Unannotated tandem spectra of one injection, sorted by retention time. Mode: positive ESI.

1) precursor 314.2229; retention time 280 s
Large, above 30% of base peak: 159.068, 160.075, 172.077
Medium, 10-30%: 158.061, 174.055, 175.063, 176.071, 184.076, 188.078, 198.090

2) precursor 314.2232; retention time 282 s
Large, above 30% of base peak: 158.059, 159.068, 160.072, 172.076, 184.077, 185.083, 188.073, 209.087, 216.103, 296.202

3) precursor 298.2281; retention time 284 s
Large, above 30% of base peak: 159.069, 172.077
Medium, 10-30%: 160.075, 173.082, 198.093, 296.202
Small, below 10%: 158.061, 183.066, 184.075, 186.094

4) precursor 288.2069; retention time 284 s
Large, above 30% of base peak: 175.063, 186.056, 188.070, 286.183
Medium, 10-30%: 146.059, 147.070, 159.068, 176.067
Small, below 10%: 174.056, 189.077

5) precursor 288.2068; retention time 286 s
Large, above 30% of base peak: 175.063, 186.055, 286.187
Medium, 10-30%: 146.060, 147.067, 176.066, 188.071
Small, below 10%: 172.078, 187.057, 189.077

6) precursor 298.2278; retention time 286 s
Large, above 30% of base peak: 159.067, 172.076, 296.201
Medium, 10-30%: 160.072, 173.081, 184.075, 185.083, 198.091, 210.092
Small, below 10%: 211.100

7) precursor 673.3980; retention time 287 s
Large, above 30% of base peak: 315.102, 381.254, 503.248
Medium, 10-30%: 169.054, 382.264, 383.286, 527.311
Small, below 10%: 212.139, 334.129, 504.236

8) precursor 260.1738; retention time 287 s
Large, above 30% of base peak: 175.060, 186.053
Medium, 10-30%: 86.890, 146.059, 147.078, 174.055, 176.062

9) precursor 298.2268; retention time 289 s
Large, above 30% of base peak: 159.069, 172.077, 184.077, 210.095, 296.200
Medium, 10-30%: 168.078, 183.067, 198.096, 211.091, 225.107

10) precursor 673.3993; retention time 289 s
Large, above 30% of base peak: 315.105, 381.262
Medium, 10-30%: 189.004, 211.128, 308.160, 316.116, 382.278, 503.253, 527.310, 528.326

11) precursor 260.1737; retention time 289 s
Large, above 30% of base peak: 146.060, 147.059, 161.039, 162.051, 170.101, 174.052, 175.062, 176.071, 187.055
Medium, 10-30%: 258.151

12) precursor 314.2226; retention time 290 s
Large, above 30% of base peak: 159.069, 160.073, 172.077, 175.064, 312.233
Medium, 10-30%: 162.055, 176.069, 188.071, 216.103, 296.200

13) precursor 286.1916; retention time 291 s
Large, above 30% of base peak: 175.065, 186.057
Medium, 10-30%: 146.061, 187.059, 188.071, 200.072
Small, below 10%: 147.070, 159.072, 201.075, 284.194

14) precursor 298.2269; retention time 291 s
Large, above 30% of base peak: 159.069, 172.077, 184.079, 296.207
Medium, 10-30%: 160.075, 173.084, 210.097, 212.104
Small, below 10%: 158.068, 185.081

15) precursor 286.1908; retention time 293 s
Large, above 30% of base peak: 175.064, 186.057
Medium, 10-30%: 174.055, 187.058, 188.071, 202.087
Small, below 10%: 146.062, 147.067, 176.067, 200.072

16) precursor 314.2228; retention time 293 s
Large, above 30% of base peak: 146.059, 159.069, 160.075, 172.077, 173.084, 175.065, 183.066, 188.069, 312.234
Medium, 10-30%: 202.089

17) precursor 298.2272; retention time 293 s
Large, above 30% of base peak: 159.066, 160.070, 172.077, 184.074, 185.084
Medium, 10-30%: 158.060, 183.066, 186.085, 214.122, 296.203

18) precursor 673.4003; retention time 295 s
Large, above 30% of base peak: 315.107, 381.261, 382.261, 503.243, 527.319
Medium, 10-30%: 211.130, 245.032, 316.108, 504.244, 528.333

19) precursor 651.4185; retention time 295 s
Large, above 30% of base peak: 135.117, 153.129, 171.139
Medium, 10-30%: 154.133
Small, below 10%: 129.055, 153.056, 171.066, 172.142, 189.150, 239.091

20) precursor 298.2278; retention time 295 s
Large, above 30% of base peak: 159.067, 172.075, 184.076, 185.084
Medium, 10-30%: 160.075, 168.077, 186.097, 296.195
Small, below 10%: 210.099, 228.139

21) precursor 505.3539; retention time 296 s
Large, above 30% of base peak: 153.128, 171.134
Medium, 10-30%: 135.122, 154.130, 216.141
Small, below 10%: 73.075, 111.129, 172.139

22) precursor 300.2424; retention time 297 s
Large, above 30% of base peak: 159.068, 184.076, 298.217
Medium, 10-30%: 172.075, 185.083
Small, below 10%: 168.083, 173.082, 186.092

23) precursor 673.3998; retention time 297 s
Large, above 30% of base peak: 211.131, 315.103, 381.260, 503.248, 527.316
Medium, 10-30%: 171.033, 333.115, 357.178, 382.267, 568.575

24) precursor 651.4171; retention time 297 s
Large, above 30% of base peak: 153.128, 171.137
Medium, 10-30%: 107.088, 135.116, 189.144, 239.089, 293.125
Small, below 10%: 139.036, 157.057, 172.143

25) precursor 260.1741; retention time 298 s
Large, above 30% of base peak: 147.071, 175.059, 188.067, 189.074
Medium, 10-30%: 84.079, 159.059, 182.050, 185.081, 186.088

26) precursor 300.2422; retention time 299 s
Large, above 30% of base peak: 159.068, 172.076, 184.076, 298.216
Medium, 10-30%: 173.079, 185.083
Small, below 10%: 160.079, 186.092, 198.093

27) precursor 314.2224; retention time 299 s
Large, above 30% of base peak: 159.069, 175.064, 188.071, 312.230
Medium, 10-30%: 146.058, 172.075, 174.058, 176.065, 186.085, 198.090

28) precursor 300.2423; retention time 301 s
Large, above 30% of base peak: 159.068, 172.075, 184.076, 298.219
Medium, 10-30%: 185.086, 186.089
Small, below 10%: 160.070, 168.081, 173.080, 199.094

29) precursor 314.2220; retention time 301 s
Large, above 30% of base peak: 159.067, 172.075, 174.057, 175.064, 188.069, 312.229
Medium, 10-30%: 162.054, 184.075, 186.081, 202.084

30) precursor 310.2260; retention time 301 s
Large, above 30% of base peak: 159.067, 172.076
Medium, 10-30%: 160.069, 173.087, 174.058, 175.056, 188.067, 198.094, 210.084, 214.122

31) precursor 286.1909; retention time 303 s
Large, above 30% of base peak: 175.061, 186.054
Medium, 10-30%: 147.064, 176.069, 187.054, 188.070, 189.081, 200.068, 201.074
Small, below 10%: 199.060

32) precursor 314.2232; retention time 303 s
Large, above 30% of base peak: 159.069, 160.077, 172.076, 175.063, 188.071, 312.229
Medium, 10-30%: 146.055, 156.079, 174.056, 176.070

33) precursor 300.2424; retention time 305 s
Large, above 30% of base peak: 159.067, 184.076, 298.217
Medium, 10-30%: 172.075, 185.083, 186.087
Small, below 10%: 160.072, 168.082, 173.082, 198.092

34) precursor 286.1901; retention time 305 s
Large, above 30% of base peak: 175.061, 186.054, 188.073
Medium, 10-30%: 176.070, 187.060, 200.068, 201.073, 202.083
Small, below 10%: 189.074, 224.113

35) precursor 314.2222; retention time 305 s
Large, above 30% of base peak: 159.066, 175.061, 188.068, 202.083, 245.105, 312.212
Medium, 10-30%: 173.081, 176.066, 182.093, 198.083

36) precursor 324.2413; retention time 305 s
Large, above 30% of base peak: 172.075
Medium, 10-30%: 159.067, 182.093, 184.076, 186.093, 198.089, 224.113, 284.195
Small, below 10%: 144.048, 173.082

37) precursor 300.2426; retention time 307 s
Large, above 30% of base peak: 159.068, 172.075, 184.077, 298.216
Medium, 10-30%: 160.073, 173.083, 185.081, 186.088
Small, below 10%: 198.091

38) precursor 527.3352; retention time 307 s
Large, above 30% of base peak: 211.129, 357.187, 381.262
Medium, 10-30%: 85.029, 212.135, 217.116, 358.192, 382.255
Small, below 10%: 291.233, 305.134

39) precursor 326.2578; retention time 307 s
Large, above 30% of base peak: 159.066, 172.074, 184.072, 185.078, 198.093, 324.231
Medium, 10-30%: 168.078, 173.084, 186.086, 199.096

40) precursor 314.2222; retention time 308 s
Large, above 30% of base peak: 146.061, 159.069, 172.075, 174.052, 175.066, 186.088, 188.072, 245.099, 312.192
Medium, 10-30%: 153.051

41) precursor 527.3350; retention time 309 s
Large, above 30% of base peak: 169.048, 211.128, 357.186, 381.258
Medium, 10-30%: 187.057, 305.124, 358.187, 382.256, 413.054, 463.282

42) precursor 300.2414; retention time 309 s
Large, above 30% of base peak: 159.070, 172.076, 184.077, 185.082, 298.222
Medium, 10-30%: 121.015, 160.078, 169.080, 173.084, 175.058

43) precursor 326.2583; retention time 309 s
Large, above 30% of base peak: 159.070, 160.070, 172.076, 185.083, 198.094, 199.097, 324.232
Medium, 10-30%: 173.083, 184.079, 212.103

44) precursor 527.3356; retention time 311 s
Large, above 30% of base peak: 211.132, 357.188, 381.260, 382.263
Medium, 10-30%: 187.059, 209.078, 212.135, 358.186, 370.121
Small, below 10%: 137.126

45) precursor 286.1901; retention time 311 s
Large, above 30% of base peak: 175.064, 176.070, 186.057
Medium, 10-30%: 146.060, 159.063, 174.055, 187.061, 200.076, 201.077, 212.108

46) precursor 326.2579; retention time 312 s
Large, above 30% of base peak: 159.070, 172.077, 198.094, 324.231
Medium, 10-30%: 184.077, 185.081
Small, below 10%: 173.088, 182.084, 187.098, 224.107

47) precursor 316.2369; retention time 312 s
Large, above 30% of base peak: 175.057, 188.067, 202.087, 314.216
Medium, 10-30%: 159.067, 172.077, 173.081, 241.143, 246.111, 264.119

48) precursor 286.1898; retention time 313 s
Large, above 30% of base peak: 175.062, 186.055
Medium, 10-30%: 84.079, 159.042, 174.055, 188.064, 197.080, 200.068, 201.073, 244.164

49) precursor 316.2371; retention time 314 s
Large, above 30% of base peak: 159.066, 175.061, 176.071, 186.091, 314.206
Medium, 10-30%: 142.066, 146.059, 174.055, 227.090, 260.059

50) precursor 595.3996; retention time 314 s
Large, above 30% of base peak: 111.048, 142.058, 199.089, 200.098, 210.111, 243.108, 301.142, 319.232, 509.264, 563.326

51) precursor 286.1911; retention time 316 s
Large, above 30% of base peak: 175.062, 186.054
Medium, 10-30%: 130.069, 147.068, 176.062, 188.069, 201.073, 202.093, 212.121
Small, below 10%: 183.074

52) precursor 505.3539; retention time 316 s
Large, above 30% of base peak: 153.128, 171.137
Medium, 10-30%: 135.117
Small, below 10%: 95.083, 97.063, 107.087, 111.117, 154.128

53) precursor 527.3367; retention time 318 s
Large, above 30% of base peak: 211.129, 357.187, 381.259
Medium, 10-30%: 169.047, 358.188, 382.261
Small, below 10%: 203.021, 212.136, 359.191, 383.276

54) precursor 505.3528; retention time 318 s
Large, above 30% of base peak: 135.117, 153.128
Medium, 10-30%: 107.088, 111.116, 154.132, 171.136
Small, below 10%: 83.083, 98.065, 147.117, 181.156

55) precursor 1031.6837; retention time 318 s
Large, above 30% of base peak: 527.317
Medium, 10-30%: 381.264, 528.321, 529.326
Small, below 10%: 357.191, 485.380

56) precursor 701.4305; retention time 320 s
Large, above 30% of base peak: 211.134, 315.103, 409.285, 503.249, 531.266, 555.347, 556.356
Medium, 10-30%: 221.032, 334.118, 443.158

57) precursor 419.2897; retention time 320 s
Large, above 30% of base peak: 248.925, 268.985, 276.130, 289.007, 293.119, 303.978, 307.021, 319.024, 357.140, 397.985

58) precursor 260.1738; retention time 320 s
Large, above 30% of base peak: 105.033, 146.049, 147.066, 175.063, 188.073, 201.073
Medium, 10-30%: 130.069, 189.083, 190.030, 258.161

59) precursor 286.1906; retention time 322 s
Large, above 30% of base peak: 175.062, 186.056
Medium, 10-30%: 105.033, 130.069, 145.053, 174.054, 188.077, 200.077, 201.077, 227.091

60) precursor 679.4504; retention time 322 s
Large, above 30% of base peak: 153.127, 163.148, 171.137, 181.160, 199.170
Medium, 10-30%: 135.115, 164.154, 189.150, 200.169, 239.092

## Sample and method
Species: Pseudomonas aeruginosa
Mass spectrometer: microTOF LC
Sample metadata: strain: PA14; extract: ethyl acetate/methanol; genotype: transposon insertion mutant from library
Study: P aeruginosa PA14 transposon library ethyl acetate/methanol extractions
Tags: proteomics
